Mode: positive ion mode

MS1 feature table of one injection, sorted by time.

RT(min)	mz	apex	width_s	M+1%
4.88	1264.209	3.9e1	3	-
4.88	809.091	3.3e1	5	-
4.89	1597.182	3.0e1	2	-
4.90	625.130	8.3e1	6	-
4.91	348.056	7.5e1	3	-
4.91	627.258	2.5e1	3	-
4.93	596.239	6.2e1	4	-
4.93	463.092	6.2e1	2	-
4.93	186.949	3.2e1	4	-
4.94	578.126	4.2e1	4	-
4.95	158.001	3.0e1	4	-
4.95	718.150	1.5e1	4	-
4.96	495.098	5.6e1	3	-
4.97	355.096	7.5e1	5	-
4.97	373.105	2.7e1	3	-
5.00	700.128	5.9e1	4	-
5.00	534.176	4.4e1	5	-
5.02	177.049	1.7e1	4	-
5.03	569.771	7.1e1	3	12
5.03	702.104	1.7e1	4	-
5.04	371.182	6.7e1	4	-
5.04	102.017	1.5e1	10	-
5.06	331.063	7.9e1	3	-
5.06	561.125	3.2e1	5	-
5.07	589.140	6.6e1	5	-
5.09	401.138	3.1e1	4	-
5.10	111.022	4.2e1	14	-
5.10	479.101	2.3e1	4	-
5.11	442.200	6.0e1	4	-
5.11	838.321	2.5e1	3	-
5.12	177.053	2.7e1	3	-
5.12	537.208	1.6e1	4	-
5.12	627.126	6.8e1	4	-
5.12	158.003	2.9e1	14	-
5.12	289.083	2.5e1	3	-
5.13	569.145	6.5e1	3	-
5.13	553.217	4.0e1	5	-
5.14	393.174	7.3e1	5	-
5.14	875.190	4.1e1	4	-
5.14	789.144	2.7e1	3	-
